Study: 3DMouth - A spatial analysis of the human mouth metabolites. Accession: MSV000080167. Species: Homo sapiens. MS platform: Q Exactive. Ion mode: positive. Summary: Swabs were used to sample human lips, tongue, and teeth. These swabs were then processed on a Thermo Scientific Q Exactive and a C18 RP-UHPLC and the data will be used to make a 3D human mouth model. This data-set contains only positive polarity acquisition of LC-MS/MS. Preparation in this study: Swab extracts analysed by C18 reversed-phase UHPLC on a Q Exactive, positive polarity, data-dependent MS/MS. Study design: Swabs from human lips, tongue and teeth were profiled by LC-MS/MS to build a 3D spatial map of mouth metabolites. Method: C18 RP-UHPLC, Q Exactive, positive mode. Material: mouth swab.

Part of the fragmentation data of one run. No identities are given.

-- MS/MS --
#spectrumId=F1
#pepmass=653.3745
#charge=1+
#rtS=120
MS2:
653.3751 ... 25
409.2039 ... 5
193.1002 ... 5
176.0924 ... 3
175.0865 ... 30
159.1213 ... 8
158.1175 ... 100
155.0705 ... 7
114.0916 ... 41

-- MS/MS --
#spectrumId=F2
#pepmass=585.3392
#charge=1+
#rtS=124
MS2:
585.3388 ... 26
342.1636 ... 11
341.1606 ... 42
321.1374 ... 4
245.1857 ... 5
220.0795 ... 3
219.0763 ... 29
193.0971 ... 22
159.1210 ... 9
158.1175 ... 100
149.0708 ... 9
123.0918 ... 11
114.0916 ... 36
102.0916 ... 4

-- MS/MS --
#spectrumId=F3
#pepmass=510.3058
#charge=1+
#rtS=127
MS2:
289.1519 ... 17
245.1452 ... 15
244.1420 ... 100
244.1183 ... 6
244.1070 ... 4

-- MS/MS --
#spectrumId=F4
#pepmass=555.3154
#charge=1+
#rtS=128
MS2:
290.1551 ... 18
289.1520 ... 100
289.1219 ... 5
189.0633 ... 5
145.0736 ... 14

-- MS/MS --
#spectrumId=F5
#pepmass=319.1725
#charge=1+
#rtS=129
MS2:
319.1724 ... 100
303.0956 ... 1

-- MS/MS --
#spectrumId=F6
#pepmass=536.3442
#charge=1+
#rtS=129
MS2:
536.3434 ... 36
344.9760 ... 5
300.0618 ... 8
299.0614 ... 30
293.1687 ... 8
292.1654 ... 37
245.1854 ... 9
220.0797 ... 13
219.0763 ... 93
167.0554 ... 13
159.1211 ... 10
158.1175 ... 100
114.0916 ... 40
91.0588 ... 5

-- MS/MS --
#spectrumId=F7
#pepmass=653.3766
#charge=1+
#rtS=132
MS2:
653.3752 ... 31
409.1974 ... 5
303.1326 ... 3
219.1130 ... 2
193.0975 ... 5
176.0899 ... 4
175.0865 ... 32
173.0807 ... 5
159.1209 ... 9
158.1175 ... 100
155.0701 ... 7
115.0950 ... 3
114.0916 ... 37
111.0442 ... 2

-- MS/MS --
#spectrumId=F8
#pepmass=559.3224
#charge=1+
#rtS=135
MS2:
559.3221 ... 30
336.1473 ... 3
316.1526 ... 2
315.1435 ... 17
245.1892 ... 2
207.1154 ... 3
159.1210 ... 8
158.1175 ... 100
156.0756 ... 3
155.0702 ... 35
132.1028 ... 2
114.0916 ... 44
99.0444 ... 13

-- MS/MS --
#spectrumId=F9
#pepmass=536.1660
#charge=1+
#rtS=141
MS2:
415.0432 ... 8
359.0346 ... 9
344.9773 ... 14
301.0648 ... 11
300.0623 ... 32
299.0616 ... 100
292.1651 ... 17
244.2057 ... 11
219.0763 ... 38
167.0555 ... 40
158.1177 ... 48
149.0468 ... 10
114.0915 ... 27
91.0579 ... 15

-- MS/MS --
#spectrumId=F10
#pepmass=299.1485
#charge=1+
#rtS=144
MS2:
299.1493 ... 4
229.0379 ... 3
203.0228 ... 3
163.0277 ... 3
152.0902 ... 3
151.0865 ... 28
149.0709 ... 5
124.0953 ... 9
124.0761 ... 3
123.0918 ... 100
114.0917 ... 3
108.0685 ... 5
106.0655 ... 7
103.0757 ... 8

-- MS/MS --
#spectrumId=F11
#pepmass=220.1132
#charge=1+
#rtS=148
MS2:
220.1147 ... 18
176.0884 ... 16
175.0856 ... 100
174.0841 ... 21
173.0807 ... 19
158.0779 ... 13
157.0751 ... 91
156.0735 ... 28
155.0701 ... 43
129.0546 ... 22
113.0490 ... 23
112.0476 ... 25
111.0443 ... 54
83.0496 ... 17

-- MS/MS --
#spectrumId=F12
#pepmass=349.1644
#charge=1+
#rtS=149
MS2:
349.1650 ... 100
332.1570 ... 1
331.1544 ... 4
307.1178 ... 1
214.1127 ... 2
213.1096 ... 14
169.0834 ... 2

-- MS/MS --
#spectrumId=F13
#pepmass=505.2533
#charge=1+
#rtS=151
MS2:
290.1551 ... 5
289.1517 ... 23
240.0921 ... 12
239.0888 ... 100
145.0736 ... 4

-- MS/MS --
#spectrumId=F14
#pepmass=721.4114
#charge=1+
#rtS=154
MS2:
721.4108 ... 28
477.2323 ... 4
389.1805 ... 2
217.1068 ... 5
173.0807 ... 8
159.1209 ... 9
158.1175 ... 100
156.0736 ... 2
155.0702 ... 29
115.0948 ... 2
114.0916 ... 39
111.0443 ... 4

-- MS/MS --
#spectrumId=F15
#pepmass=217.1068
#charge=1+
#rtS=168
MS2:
217.1068 ... 73
199.0963 ... 11
174.0841 ... 10
173.0807 ... 93
156.0735 ... 11
155.0701 ... 100
129.0546 ... 13
127.0754 ... 5
112.0476 ... 5
111.0443 ... 73
101.0600 ... 15
89.0602 ... 12
85.0653 ... 3
83.0497 ... 16

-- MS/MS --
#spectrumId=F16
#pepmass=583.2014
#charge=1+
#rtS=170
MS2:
304.0978 ... 17
303.0947 ... 100

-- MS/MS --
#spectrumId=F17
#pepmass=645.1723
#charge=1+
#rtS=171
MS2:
384.0782 ... 4
383.0759 ... 18
367.0687 ... 2
366.0687 ... 17
365.0653 ... 100
209.0331 ... 16
192.0260 ... 6
191.0226 ... 86
181.0382 ... 15
164.0309 ... 3
163.0277 ... 58
145.0171 ... 6
137.0120 ... 2
119.0017 ... 7

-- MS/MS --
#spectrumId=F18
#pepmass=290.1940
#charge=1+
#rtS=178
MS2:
275.1122 ... 100
231.0861 ... 10
185.1364 ... 7
184.1331 ... 48
173.0808 ... 9
159.1210 ... 6
158.1175 ... 36
156.1383 ... 28
155.0701 ... 35
149.0710 ... 5
114.0916 ... 20
111.0443 ... 9
103.0393 ... 11
83.0496 ... 4

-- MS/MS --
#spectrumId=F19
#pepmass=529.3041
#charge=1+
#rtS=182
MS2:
235.0997 ... 4
191.0733 ... 15
165.0577 ... 8
147.1015 ... 16
147.0471 ... 44
145.0698 ... 4
135.0472 ... 4
121.0317 ... 9
109.0318 ... 4
104.0791 ... 5
103.0757 ... 100
95.0163 ... 32
89.0611 ... 5
77.0059 ... 5

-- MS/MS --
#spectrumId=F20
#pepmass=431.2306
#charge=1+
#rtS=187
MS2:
355.1760 ... 12
315.1449 ... 13
297.1342 ... 11
283.1649 ... 10
207.1126 ... 23
167.0815 ... 41
155.0701 ... 12
150.0744 ... 7
149.0709 ... 75
124.0953 ... 9
123.0918 ... 100
117.0912 ... 7
103.0757 ... 9
89.0602 ... 6

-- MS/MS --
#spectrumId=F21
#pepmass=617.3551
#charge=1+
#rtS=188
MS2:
365.1705 ... 8
259.1080 ... 8
217.1071 ... 10
191.0732 ... 18
165.0600 ... 9
155.0701 ... 9
149.0709 ... 22
147.1014 ... 20
147.0471 ... 52
123.0918 ... 20
121.0318 ... 9
103.0757 ... 100
95.0163 ... 33
89.0602 ... 9

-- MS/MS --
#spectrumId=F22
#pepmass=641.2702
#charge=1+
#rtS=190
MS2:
641.2786 ... 100
520.2076 ... 2
519.1947 ... 11
493.2187 ... 4
345.1580 ... 3
236.1064 ... 3
211.0488 ... 2
198.0322 ... 3
197.0297 ... 8
191.0766 ... 2
171.0159 ... 3
147.1015 ... 8
147.0491 ... 3
103.0757 ... 23

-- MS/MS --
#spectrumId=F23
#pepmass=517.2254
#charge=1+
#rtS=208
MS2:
517.2249 ... 31
445.1978 ... 3
299.0607 ... 3
219.0763 ... 9
209.1382 ... 4
191.1272 ... 4
149.0708 ... 4
147.1015 ... 52
133.0859 ... 8
123.0918 ... 9
104.0790 ... 3
103.0757 ... 100
89.0602 ... 15
87.0446 ... 4

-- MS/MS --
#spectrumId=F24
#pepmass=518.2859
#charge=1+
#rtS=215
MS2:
445.1978 ... 20
397.2061 ... 7
396.2029 ... 22
370.2234 ... 18
323.1136 ... 9
297.1343 ... 31
271.1552 ... 8
248.1393 ... 11
222.1601 ... 13
149.0710 ... 30
124.0954 ... 7
123.0918 ... 100
103.0757 ... 16
100.0761 ... 34

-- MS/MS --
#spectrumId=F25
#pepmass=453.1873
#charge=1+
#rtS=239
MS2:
435.2162 ... 19
261.1329 ... 18
237.0863 ... 12
236.0802 ... 22
220.0795 ... 13
219.0762 ... 100
217.1068 ... 28
175.0502 ... 7
173.0808 ... 36
157.0752 ... 8
156.0735 ... 18
155.0701 ... 77
111.0443 ... 17
83.0497 ... 7

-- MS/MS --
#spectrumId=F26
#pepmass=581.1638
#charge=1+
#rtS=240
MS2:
581.1671 ... 16
362.1200 ... 11
361.1168 ... 58
291.0746 ... 4
273.0642 ... 22
255.0538 ... 7
252.0833 ... 11
251.0800 ... 100
207.0539 ... 5
200.2371 ... 5
181.0381 ... 6
163.0277 ... 23
155.0701 ... 7
145.0166 ... 4

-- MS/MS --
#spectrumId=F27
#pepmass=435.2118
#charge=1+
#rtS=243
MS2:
435.2118 ... 17
391.1854 ... 4
390.1834 ... 10
218.1101 ... 12
217.1068 ... 12
174.0840 ... 14
173.0807 ... 20
157.0750 ... 12
156.0734 ... 63
155.0701 ... 100
127.0753 ... 5
112.0475 ... 8
111.0442 ... 20
83.0496 ... 9

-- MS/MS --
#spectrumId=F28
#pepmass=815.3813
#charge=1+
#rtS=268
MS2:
433.2064 ... 25
389.1801 ... 11
365.1702 ... 26
261.1333 ... 8
259.1074 ... 42
231.1125 ... 8
217.1068 ... 52
213.1019 ... 10
193.0971 ... 28
173.0807 ... 53
156.0735 ... 9
155.0701 ... 100
149.0709 ... 21
111.0443 ... 24

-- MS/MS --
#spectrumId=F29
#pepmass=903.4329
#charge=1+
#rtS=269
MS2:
649.3058 ... 8
433.2064 ... 20
365.1701 ... 18
261.1330 ... 11
259.1074 ... 34
231.1124 ... 7
217.1068 ... 37
213.1019 ... 9
193.0970 ... 24
173.0807 ... 30
156.0735 ... 9
155.0701 ... 100
149.0708 ... 17
111.0442 ... 20

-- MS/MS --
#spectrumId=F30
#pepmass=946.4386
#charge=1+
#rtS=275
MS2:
433.2065 ... 17
408.1763 ... 19
365.1703 ... 17
259.1075 ... 17
255.1337 ... 14
219.0763 ... 24
217.1069 ... 42
193.1001 ... 16
192.0766 ... 20
173.0809 ... 30
155.0702 ... 100
149.0710 ... 32
128.0707 ... 24
111.0443 ... 24

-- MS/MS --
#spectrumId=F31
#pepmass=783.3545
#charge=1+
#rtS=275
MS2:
783.3524 ... 14
617.2800 ... 30
433.2065 ... 15
401.1803 ... 29
273.0967 ... 25
259.1075 ... 21
229.1070 ... 13
217.1069 ... 45
185.0808 ... 16
173.0808 ... 58
155.0702 ... 100
149.0709 ... 21
129.0547 ... 20
111.0443 ... 52

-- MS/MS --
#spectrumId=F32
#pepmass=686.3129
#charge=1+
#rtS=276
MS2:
670.2896 ... 10
669.2856 ... 22
477.2324 ... 9
433.2072 ... 13
389.1805 ... 21
281.1180 ... 9
261.1330 ... 20
220.0795 ... 8
219.0763 ... 65
217.1070 ... 44
173.0809 ... 39
156.0758 ... 9
155.0702 ... 100
111.0444 ... 17

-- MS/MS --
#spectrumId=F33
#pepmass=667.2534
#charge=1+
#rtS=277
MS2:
667.2581 ... 100
433.2064 ... 3
389.1803 ... 2
225.0427 ... 11
219.0762 ... 5
217.1069 ... 8
200.2371 ... 2
195.0502 ... 2
173.0808 ... 7
155.0702 ... 15
147.1035 ... 3
111.0444 ... 3
103.0757 ... 9
89.0602 ... 2

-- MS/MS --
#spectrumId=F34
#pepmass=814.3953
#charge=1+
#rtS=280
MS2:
798.3730 ... 14
797.3691 ... 24
433.2065 ... 9
303.1336 ... 11
259.1074 ... 42
231.1126 ... 11
217.1069 ... 29
193.0971 ... 16
173.0807 ... 33
156.0735 ... 13
155.0702 ... 100
149.0709 ... 8
111.0443 ... 21
103.0757 ... 8

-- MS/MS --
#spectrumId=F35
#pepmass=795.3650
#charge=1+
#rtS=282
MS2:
649.3055 ... 5
434.2101 ... 5
433.2065 ... 21
389.1801 ... 13
259.1075 ... 10
218.1103 ... 5
217.1069 ... 42
174.0841 ... 5
173.0808 ... 56
156.0735 ... 8
155.0702 ... 100
129.0546 ... 6
111.0443 ... 20
83.0496 ... 5

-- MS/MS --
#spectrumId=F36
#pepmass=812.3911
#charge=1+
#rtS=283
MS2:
797.3690 ... 9
649.3062 ... 8
434.2102 ... 8
433.2065 ... 33
389.1802 ... 19
345.1539 ... 6
261.1331 ... 6
259.1075 ... 10
218.1102 ... 6
217.1069 ... 59
173.0808 ... 67
156.0735 ... 7
155.0702 ... 100
111.0443 ... 20

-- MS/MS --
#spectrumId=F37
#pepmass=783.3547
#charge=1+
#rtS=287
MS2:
783.3531 ... 12
617.2805 ... 20
401.1802 ... 40
365.1704 ... 20
259.1075 ... 40
229.1067 ... 13
217.1069 ... 48
193.0971 ... 23
185.0807 ... 23
173.0808 ... 63
155.0702 ... 100
149.0709 ... 24
129.0547 ... 23
111.0443 ... 58

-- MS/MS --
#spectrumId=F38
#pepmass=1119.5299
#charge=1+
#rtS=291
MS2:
433.2066 ... 13
365.1704 ... 11
261.1333 ... 7
259.1075 ... 25
217.1068 ... 28
213.1019 ... 11
193.0971 ... 19
175.0868 ... 5
173.0808 ... 25
156.0736 ... 8
155.0702 ... 100
149.0709 ... 12
111.0443 ... 18
83.0505 ... 6

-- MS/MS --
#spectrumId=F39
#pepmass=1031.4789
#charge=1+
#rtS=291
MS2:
433.2064 ... 14
384.1271 ... 60
377.0892 ... 11
365.1708 ... 12
289.0363 ... 9
259.1077 ... 25
219.0764 ... 13
217.1070 ... 28
213.1021 ... 11
193.0972 ... 18
173.0808 ... 33
155.0702 ... 100
149.0709 ... 12
111.0444 ... 18

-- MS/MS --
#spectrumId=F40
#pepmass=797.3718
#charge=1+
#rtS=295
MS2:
797.3685 ... 11
303.1335 ... 15
260.1108 ... 10
259.1075 ... 59
241.0968 ... 9
231.1125 ... 19
217.1069 ... 21
213.1020 ... 9
193.0970 ... 18
173.0808 ... 22
156.0735 ... 9
155.0701 ... 100
149.0709 ... 11
111.0443 ... 22

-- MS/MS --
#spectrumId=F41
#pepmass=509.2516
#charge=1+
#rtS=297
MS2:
509.2570 ... 100
301.1616 ... 3
257.1357 ... 1

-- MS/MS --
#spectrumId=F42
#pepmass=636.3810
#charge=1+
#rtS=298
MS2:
251.1126 ... 6
235.0992 ... 3
207.0866 ... 6
191.0731 ... 7
181.0710 ... 3
159.1015 ... 4
147.1014 ... 28
147.0471 ... 16
117.0911 ... 4
115.0755 ... 4
104.0789 ... 6
103.0757 ... 100
95.0163 ... 4
89.0601 ... 4

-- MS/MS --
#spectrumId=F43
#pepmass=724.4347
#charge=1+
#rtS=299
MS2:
251.1121 ... 4
207.0866 ... 6
191.0732 ... 6
159.1015 ... 4
155.0701 ... 8
147.1014 ... 27
147.0471 ... 13
133.0859 ... 4
117.0911 ... 5
115.0755 ... 5
104.0790 ... 5
103.0757 ... 100
95.0163 ... 5
89.0602 ... 8

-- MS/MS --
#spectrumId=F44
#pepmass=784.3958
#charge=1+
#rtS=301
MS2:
694.3355 ... 6
693.3318 ... 15
649.3059 ... 8
433.2066 ... 10
389.1801 ... 6
261.1330 ... 11
217.1068 ... 27
173.0808 ... 29
156.0735 ... 10
155.0702 ... 100
129.0547 ... 4
111.0443 ... 15
101.0601 ... 6
83.0497 ... 5

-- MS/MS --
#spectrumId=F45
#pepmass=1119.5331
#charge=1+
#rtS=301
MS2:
433.2065 ... 12
365.1702 ... 13
261.1330 ... 8
259.1074 ... 32
231.1125 ... 8
217.1068 ... 31
213.1020 ... 8
193.0970 ... 18
173.0807 ... 26
156.0735 ... 8
155.0701 ... 100
149.0708 ... 12
111.0443 ... 18
83.0496 ... 7

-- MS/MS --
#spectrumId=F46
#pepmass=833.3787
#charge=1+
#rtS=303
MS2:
833.3768 ... 57
433.2067 ... 10
389.1800 ... 7
229.1067 ... 13
218.1102 ... 4
217.1068 ... 36
173.0807 ... 42
156.0736 ... 9
155.0701 ... 100
147.0650 ... 5
129.0546 ... 17
111.0443 ... 44
101.0600 ... 7
83.0496 ... 9

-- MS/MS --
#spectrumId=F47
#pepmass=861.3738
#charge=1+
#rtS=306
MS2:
433.2063 ... 11
365.1703 ... 27
303.1335 ... 8
259.1074 ... 29
241.0968 ... 9
219.0762 ... 44
217.1069 ... 33
193.0970 ... 29
175.0866 ... 9
173.0808 ... 25
156.0735 ... 9
155.0701 ... 100
149.0709 ... 33
111.0443 ... 22

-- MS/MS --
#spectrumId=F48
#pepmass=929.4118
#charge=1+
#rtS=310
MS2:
649.3062 ... 6
433.2065 ... 15
389.1802 ... 5
281.1128 ... 6
263.1024 ... 4
261.1330 ... 7
220.0796 ... 6
219.0762 ... 44
217.1069 ... 36
173.0808 ... 28
156.0735 ... 9
155.0702 ... 100
111.0443 ... 20
83.0497 ... 7

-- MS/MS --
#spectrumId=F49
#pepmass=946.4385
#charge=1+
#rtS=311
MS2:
649.3063 ... 8
435.1743 ... 5
433.2065 ... 20
389.1801 ... 6
281.1128 ... 7
261.1331 ... 9
220.0795 ... 6
219.0762 ... 45
217.1069 ... 40
173.0808 ... 31
156.0735 ... 9
155.0702 ... 100
111.0443 ... 18
83.0497 ... 5

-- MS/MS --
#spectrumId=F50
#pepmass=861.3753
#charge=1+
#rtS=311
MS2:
433.2065 ... 15
365.1702 ... 26
323.1133 ... 9
259.1074 ... 37
219.0762 ... 45
217.1069 ... 41
213.1019 ... 9
193.0970 ... 30
175.0865 ... 10
173.0808 ... 29
156.0735 ... 9
155.0701 ... 100
149.0709 ... 38
111.0443 ... 24

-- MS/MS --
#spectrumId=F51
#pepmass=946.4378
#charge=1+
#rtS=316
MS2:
649.3054 ... 8
433.2068 ... 20
389.1794 ... 6
281.1131 ... 7
261.1334 ... 10
219.0763 ... 44
217.1070 ... 38
215.1180 ... 6
173.0808 ... 29
156.0736 ... 9
155.0702 ... 100
129.0547 ... 5
111.0443 ... 17
83.0498 ... 6

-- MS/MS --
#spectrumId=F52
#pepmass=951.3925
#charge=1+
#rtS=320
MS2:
951.3931 ... 100
908.4094 ... 1
907.4074 ... 2
302.3100 ... 1
219.0797 ... 1
217.1096 ... 1
155.0721 ... 1

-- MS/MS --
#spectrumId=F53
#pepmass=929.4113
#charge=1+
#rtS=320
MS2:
649.3056 ... 5
433.2064 ... 15
389.1798 ... 5
325.1388 ... 6
281.1125 ... 6
261.1329 ... 8
220.0794 ... 5
219.0761 ... 46
217.1068 ... 35
173.0807 ... 28
156.0735 ... 9
155.0701 ... 100
111.0442 ... 20
83.0496 ... 7

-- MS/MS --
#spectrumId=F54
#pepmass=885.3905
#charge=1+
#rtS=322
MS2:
435.1743 ... 6
433.2066 ... 13
389.1803 ... 13
325.1389 ... 6
281.1129 ... 7
270.3152 ... 18
261.1329 ... 10
219.0763 ... 45
217.1069 ... 36
173.0809 ... 35
156.0736 ... 8
155.0702 ... 100
111.0443 ... 18
83.0497 ... 7

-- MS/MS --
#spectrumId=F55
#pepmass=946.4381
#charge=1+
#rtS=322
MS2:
649.3062 ... 8
435.1746 ... 5
433.2065 ... 18
325.1392 ... 6
281.1128 ... 9
261.1331 ... 9
220.0795 ... 6
219.0763 ... 49
217.1069 ... 38
173.0809 ... 29
156.0736 ... 8
155.0702 ... 100
111.0443 ... 19
83.0496 ... 6

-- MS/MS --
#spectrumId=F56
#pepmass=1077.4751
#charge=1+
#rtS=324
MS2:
433.2063 ... 9
365.1701 ... 17
259.1074 ... 32
219.0761 ... 34
217.1068 ... 32
213.1019 ... 10
193.0970 ... 25
175.0867 ... 9
175.0501 ... 7
173.0808 ... 28
156.0735 ... 8
155.0701 ... 100
149.0708 ... 31
111.0443 ... 23

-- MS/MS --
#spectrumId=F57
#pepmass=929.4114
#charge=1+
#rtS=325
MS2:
649.3055 ... 5
433.2064 ... 16
389.1801 ... 6
325.1391 ... 6
281.1128 ... 7
261.1328 ... 8
220.0794 ... 5
219.0762 ... 46
217.1068 ... 38
173.0808 ... 29
156.0736 ... 9
155.0701 ... 100
111.0443 ... 19
83.0496 ... 6

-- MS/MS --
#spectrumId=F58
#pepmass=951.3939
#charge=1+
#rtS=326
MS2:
951.3922 ... 100
865.4209 ... 2
389.1843 ... 2
361.1242 ... 2
273.0641 ... 4
252.0879 ... 2
251.0802 ... 9
217.1104 ... 8
173.0807 ... 8
163.0298 ... 2
156.0759 ... 3
155.0701 ... 37
129.0556 ... 2
111.0442 ... 6

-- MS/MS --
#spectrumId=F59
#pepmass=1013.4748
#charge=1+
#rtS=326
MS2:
433.2064 ... 7
365.1703 ... 8
303.1336 ... 12
259.1074 ... 41
241.0966 ... 8
231.1126 ... 13
217.1069 ... 18
193.0971 ... 14
173.0808 ... 21
156.0758 ... 8
155.0701 ... 100
149.0709 ... 10
111.0456 ... 19
83.0497 ... 7

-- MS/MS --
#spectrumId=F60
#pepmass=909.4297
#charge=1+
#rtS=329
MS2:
433.2063 ... 5
389.1800 ... 4
261.1328 ... 5
218.1102 ... 2
217.1068 ... 21
199.0964 ... 3
173.0807 ... 25
156.0735 ... 9
155.0701 ... 100
129.0546 ... 5
127.0754 ... 5
111.0443 ... 15
101.0600 ... 2
83.0496 ... 7
